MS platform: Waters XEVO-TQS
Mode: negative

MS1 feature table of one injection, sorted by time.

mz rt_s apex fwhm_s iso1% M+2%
60.228 353 8.9e5 16 - -
362.419 353 8.2e5 20 - -
290.832 355 2.2e6 20 - -
283.084 355 1.7e6 8 - -
273.799 355 1.3e6 24 - -
386.558 355 1.3e6 24 - -
133.045 355 9.3e5 14 - -
156.996 357 2.3e6 45 - -
286.862 357 1.7e6 41 - -
208.675 357 1.1e6 12 - -
255.806 357 8.7e5 12 - -
283.532 359 1.6e6 24 - -
94.620 361 2.1e6 8 - -
273.607 361 1.6e6 29 - -
232.433 363 2.7e6 39 - -
262.657 363 2.4e6 29 - -
283.404 363 2.3e6 31 - -
254.781 363 2.2e6 67 - -
254.973 363 1.3e6 33 - -
234.738 363 1.2e6 31 - -
262.465 363 1.1e6 18 - -
155.331 365 4.5e6 20 - -
174.799 365 3.1e6 18 - -
117.035 365 2.8e6 22 - -
94.748 365 2.5e6 20 - -
217.128 365 2.4e6 12 - -
173.967 365 2.3e6 14 - -
335.142 365 2.2e6 33 - -
293.329 365 2.0e6 27 - -
311.322 365 1.8e6 47 - -
155.395 367 3.4e6 14 - -
172.366 367 3.3e6 12 - -
175.120 367 2.8e6 20 - -
216.616 367 2.6e6 29 - -
157.253 367 2.6e6 20 - -
310.810 367 2.3e6 67 - -
233.585 367 2.3e6 12 - -
235.122 367 1.9e6 27 - -
213.542 367 1.7e6 12 - -
174.415 367 1.7e6 59 - -
294.738 367 1.6e6 14 - -
61.637 367 1.6e6 18 - -
157.381 367 1.6e6 16 - -
273.479 367 1.5e6 12 - -
273.863 367 1.4e6 27 - -
155.716 367 1.1e6 18 - -
280.843 367 9.8e5 14 - -
119.020 369 4.3e6 12 - -
263.042 369 3.9e6 53 - -
58.306 369 3.2e6 10 - -
61.701 369 2.7e6 8 - -
255.229 369 2.0e6 65 - -
234.546 369 1.7e6 51 - -
203.040 369 1.4e6 29 - -
256.190 369 1.3e6 18 - -
512.627 369 1.2e6 14 - -
172.302 369 1.2e6 8 - -
263.618 369 1.1e6 20 - -
134.902 369 1.1e6 24 - -
262.977 371 4.6e6 20 - -
194.843 371 3.1e6 14 - -
117.227 371 2.5e6 18 - -
335.078 371 2.2e6 39 - -
168.267 371 2.1e6 12 - -
235.314 371 2.0e6 35 - -
361.907 371 1.8e6 20 - -
311.386 371 1.8e6 55 - -
311.066 371 1.6e6 31 - -
362.227 371 1.3e6 16 - -
286.798 371 1.2e6 14 - -
76.944 371 1.0e6 10 - -
168.139 371 1.0e6 12 - -
173.455 373 3.7e6 16 - -
118.764 373 3.7e6 55 - -
163.336 373 3.5e6 24 - -
162.824 373 2.7e6 47 - -
174.287 373 2.1e6 14 - -
62.085 373 1.9e6 53 - -
168.203 373 1.8e6 10 - -
292.433 373 1.8e6 24 - -
218.601 373 1.7e6 14 - -
196.957 373 1.6e6 14 - -
62.213 373 1.6e6 10 - -
61.765 373 1.5e6 14 - -
171.149 373 1.3e6 18 - -
219.434 375 4.9e6 10 - -
233.201 375 4.5e6 39 - -
118.636 375 4.3e6 8 - -
163.016 375 4.1e6 12 - -
118.572 375 3.4e6 24 - -
118.700 375 3.2e6 14 - -
116.843 375 3.0e6 33 - -
118.508 375 2.8e6 16 - -
194.715 375 2.5e6 16 - -
255.485 375 2.3e6 22 - -
116.971 375 2.2e6 67 - -
283.212 375 2.0e6 27 - -
169.868 375 2.0e6 10 - -
283.084 375 1.9e6 37 - -
116.523 375 1.7e6 43 - -
283.148 375 1.6e6 65 - -
170.253 375 1.3e6 14 - -
362.099 375 1.2e6 10 - -
194.651 377 1.5e6 31 - -
216.936 377 1.3e6 20 - -
262.529 379 2.2e6 51 - -
235.250 379 1.5e6 39 - -
234.674 379 1.2e6 39 - -
283.468 383 2.2e6 31 - -
245.368 383 2.1e6 24 - -
234.610 383 2.1e6 63 - -
286.990 383 1.6e6 24 - -
208.803 383 1.4e6 43 - -
287.246 383 1.1e6 14 - -
233.649 383 1.0e6 20 - -
255.101 385 2.4e6 35 - -
182.868 385 2.1e6 57 - -
283.596 385 1.3e6 14 - -
194.523 385 1.3e6 39 - -
202.784 385 1.3e6 20 - -
262.785 387 4.9e6 16 - -
118.508 387 3.8e6 20 - -
203.104 387 2.3e6 18 - -
255.614 387 2.2e6 47 - -
234.482 387 2.0e6 8 - -
209.252 387 2.0e6 24 - -
208.932 387 1.9e6 53 - -
255.678 387 1.6e6 37 - -
183.252 387 1.6e6 14 - -
156.868 387 1.4e6 12 - -
209.060 387 1.4e6 29 - -
203.232 387 1.2e6 22 - -
311.450 387 1.2e6 33 - -
195.292 387 9.8e5 18 - -
59.395 389 4.3e6 18 - -
293.073 389 3.8e6 16 - -
334.758 389 3.5e6 22 - -
219.562 389 3.3e6 18 - -
311.258 389 2.2e6 43 - -
95.196 389 2.0e6 18 - -
62.021 389 1.9e6 16 - -
311.066 389 1.7e6 31 - -
217.128 389 1.6e6 82 - -
96.989 389 1.5e6 20 - -
219.882 389 1.1e6 24 - -
287.310 389 1.1e6 24 - -
173.391 392 4.8e6 20 - -
155.331 392 4.2e6 12 - -
118.700 392 3.7e6 41 - -
233.521 392 3.3e6 14 - -
155.395 392 3.2e6 8 - -
62.149 392 2.8e6 10 - -
168.267 392 2.6e6 8 - -
61.829 392 2.2e6 14 - -
116.651 392 2.2e6 31 - -
255.549 392 2.1e6 49 - -
61.765 392 2.0e6 16 - -
255.037 392 2.0e6 14 - -
287.182 392 2.0e6 20 - -
174.223 392 2.0e6 43 - -
95.132 392 2.0e6 16 - -
157.125 392 2.0e6 45 - -
173.711 392 1.9e6 16 - -
174.095 392 1.9e6 12 - -
217.320 392 1.8e6 18 - -
203.360 392 1.7e6 8 - -
157.189 392 1.4e6 16 - -
208.996 392 1.3e6 27 - -
208.483 392 8.8e5 20 - -
58.370 394 4.5e6 20 - -
119.148 394 4.3e6 14 - -
262.849 394 3.9e6 16 - -
173.519 394 3.8e6 10 - -
262.721 394 3.2e6 45 - -
155.459 394 2.9e6 8 - -
58.306 394 2.9e6 8 - -
95.260 394 2.6e6 16 - -
132.917 394 2.4e6 14 - -
94.812 394 2.4e6 65 - -
263.554 394 2.4e6 37 - -
208.611 394 2.3e6 14 - -
245.432 394 2.3e6 14 - -
116.715 394 2.2e6 14 - -
217.000 394 2.1e6 55 - -
156.804 394 1.9e6 16 - -
173.647 394 1.9e6 24 - -
283.020 394 1.7e6 41 - -
116.587 394 1.7e6 14 - -
282.892 394 1.7e6 61 - -
255.742 394 1.6e6 18 - -
269.189 394 1.5e6 12 - -
218.537 394 1.3e6 47 - -
133.173 394 1.3e6 14 - -
116.458 394 1.2e6 18 - -
268.997 394 1.2e6 39 - -
273.991 394 1.1e6 14 - -
132.597 394 9.5e5 18 - -
262.977 396 4.8e6 18 - -
263.490 396 3.6e6 6 - -
234.930 396 2.6e6 10 - -
334.566 396 2.5e6 20 - -
62.213 396 2.5e6 14 - -
94.876 396 2.3e6 14 - -
132.853 396 2.1e6 27 - -
169.996 396 2.0e6 53 - -
140.986 396 2.0e6 20 - -
234.866 396 1.9e6 33 - -
283.404 396 1.8e6 24 - -
268.933 396 1.4e6 14 - -
155.588 396 1.4e6 10 - -
95.324 396 1.2e6 12 - -
94.620 396 1.2e6 20 - -
171.213 396 1.1e6 14 - -
288.911 396 1.1e6 20 - -
233.329 398 4.7e6 14 - -
174.735 398 3.4e6 18 - -
292.689 398 3.2e6 47 - -
117.099 398 2.9e6 18 - -
174.287 398 2.6e6 22 - -
217.192 398 2.5e6 24 - -
310.618 398 2.1e6 22 - -
112.744 398 1.9e6 39 - -
202.912 398 1.8e6 16 - -
286.670 398 1.7e6 14 - -
134.774 398 1.6e6 14 - -
170.701 398 1.5e6 27 - -
232.369 398 1.4e6 24 - -
219.690 398 1.4e6 27 - -
286.926 398 1.3e6 16 - -
292.433 398 1.2e6 22 - -
157.317 398 1.1e6 24 - -
268.869 398 9.7e5 18 - -
232.561 400 3.6e6 20 - -
234.738 400 1.7e6 29 - -
234.994 400 1.5e6 12 - -
232.497 402 3.7e6 18 - -
244.920 402 3.4e6 16 - -
255.229 402 3.1e6 18 - -
245.048 402 2.7e6 14 - -
156.740 402 1.9e6 29 - -
234.674 402 1.4e6 27 - -
202.976 402 1.3e6 27 - -
263.682 402 1.1e6 27 - -
220.522 402 1.0e6 22 - -
232.689 404 4.6e6 29 - -
262.593 404 3.1e6 31 - -
235.186 404 2.3e6 47 - -
283.532 404 1.9e6 22 - -
182.676 404 1.7e6 20 - -
288.975 404 1.2e6 12 - -
235.507 404 1.2e6 24 - -
218.665 406 3.2e6 31 - -
232.433 406 2.4e6 18 - -
216.808 406 2.4e6 57 - -
77.008 406 1.4e6 29 - -
274.183 406 1.4e6 29 - -
269.125 406 1.3e6 24 - -
293.201 408 2.5e6 43 - -
244.856 408 2.3e6 59 - -
255.485 408 1.2e6 27 - -
234.162 408 1.2e6 27 - -
311.130 410 3.0e6 20 - -
156.676 410 2.6e6 18 - -
310.938 410 2.4e6 22 - -
94.940 410 2.3e6 67 - -
202.848 410 1.9e6 35 - -
220.266 410 1.7e6 12 - -
234.546 410 1.5e6 16 - -
183.316 410 1.1e6 27 - -
171.149 410 1.1e6 20 - -
118.444 410 9.5e5 20 - -
118.828 412 4.7e6 10 - -
195.035 412 4.0e6 12 - -
293.009 412 3.5e6 31 - -
194.971 412 3.4e6 10 - -
94.620 412 3.0e6 14 - -
335.398 412 2.6e6 8 - -
213.542 412 2.4e6 18 - -
195.164 412 2.4e6 33 - -
172.302 412 2.3e6 10 - -
194.907 412 2.2e6 49 - -
335.270 412 1.9e6 22 - -
290.896 412 1.8e6 27 - -
183.252 412 1.8e6 33 - -
263.618 412 1.8e6 14 - -
293.393 412 1.6e6 10 - -
208.547 412 1.5e6 41 - -
134.774 412 1.4e6 18 - -
335.206 412 1.4e6 22 - -
233.649 412 1.2e6 27 - -
269.317 412 1.2e6 29 - -
335.590 412 1.1e6 20 - -
235.250 414 2.9e6 12 - -
76.944 414 2.6e6 18 - -
195.228 414 2.3e6 22 - -
208.867 414 2.2e6 24 - -
117.099 414 1.7e6 12 - -
112.616 414 1.7e6 16 - -
234.354 414 1.6e6 16 - -
310.490 414 1.4e6 37 - -
202.656 414 1.4e6 10 - -
274.247 414 1.4e6 33 - -
197.213 414 1.2e6 16 - -
292.625 416 3.1e6 27 - -
334.694 416 3.0e6 18 - -
162.504 416 2.8e6 16 - -
183.060 416 2.6e6 8 - -
116.715 416 2.5e6 18 - -
116.523 416 2.4e6 18 - -
95.196 416 2.2e6 16 - -
174.351 416 2.0e6 14 - -
293.585 416 1.9e6 18 - -
293.329 416 1.6e6 39 - -
235.314 416 1.5e6 22 - -
233.521 416 1.5e6 16 - -
58.242 416 1.4e6 22 - -
311.194 416 1.4e6 22 - -
283.468 416 1.2e6 18 - -
322.848 416 1.1e6 12 - -
291.024 416 1.1e6 27 - -
118.892 418 3.9e6 37 - -
119.340 418 3.2e6 10 - -
163.272 418 2.4e6 16 - -
287.054 418 2.2e6 24 - -
173.775 418 1.8e6 20 - -
244.728 418 1.8e6 22 - -
116.651 418 1.7e6 27 - -
59.523 418 1.5e6 10 - -
208.739 418 1.2e6 8 - -
112.808 418 1.2e6 12 - -
94.492 418 1.2e6 18 - -
142.972 418 1.1e6 14 - -
168.331 420 4.7e6 20 - -
118.636 420 4.1e6 12 - -
169.804 420 3.1e6 16 - -
155.395 420 3.0e6 8 - -
169.612 420 2.9e6 16 - -
233.970 420 2.2e6 20 - -
216.936 420 2.1e6 39 - -
336.679 420 2.1e6 18 - -
155.972 420 1.9e6 39 - -
512.819 420 1.9e6 16 - -
293.521 420 1.6e6 20 - -
274.119 420 1.4e6 33 - -
263.938 420 1.1e6 27 - -
246.841 420 9.5e5 12 - -
202.976 422 1.8e6 20 - -
183.188 422 1.6e6 55 - -
287.182 424 2.4e6 39 - -
195.932 426 1.5e6 22 - -
287.310 426 1.2e6 31 - -
94.556 428 2.8e6 29 - -
217.064 428 2.3e6 73 - -
203.168 428 2.0e6 14 - -
234.802 428 1.7e6 43 - -
170.957 428 1.4e6 27 - -
194.651 430 2.6e6 31 - -
194.843 430 2.4e6 35 - -
273.735 430 1.7e6 14 - -
286.670 430 1.2e6 12 - -
162.952 432 4.3e6 18 - -
310.554 432 2.2e6 39 - -
183.124 432 2.1e6 20 - -
286.734 432 1.8e6 31 - -
512.691 432 1.7e6 18 - -
196.893 432 1.6e6 22 - -
182.868 432 1.5e6 14 - -
273.991 432 1.5e6 55 - -
163.016 434 4.7e6 14 - -
162.632 434 4.4e6 10 - -
163.080 434 4.2e6 16 - -
168.267 434 3.8e6 16 - -
175.055 434 2.9e6 43 - -
286.926 434 1.8e6 51 - -
156.932 434 1.8e6 112 - -
174.159 434 1.7e6 82 - -
286.862 434 1.6e6 41 - -
156.612 434 1.6e6 65 - -
61.701 434 1.5e6 10 - -
362.355 434 1.5e6 12 - -
219.498 436 3.3e6 16 - -
118.764 436 3.1e6 22 - -
262.657 436 2.5e6 43 - -
334.758 436 2.3e6 12 - -
173.903 436 2.0e6 39 - -
244.664 436 1.8e6 98 - -
118.508 436 1.8e6 31 - -
233.585 436 1.8e6 14 - -
61.829 436 1.7e6 14 - -
234.866 436 1.6e6 18 - -
162.440 436 1.6e6 12 - -
61.957 436 1.5e6 35 - -
287.118 436 1.3e6 20 - -
195.676 436 1.1e6 12 - -
283.596 436 1.0e6 29 - -
173.455 438 4.5e6 14 - -
168.331 438 4.0e6 14 - -
213.478 438 3.3e6 12 - -
162.888 438 2.8e6 55 - -
173.839 438 2.4e6 22 - -
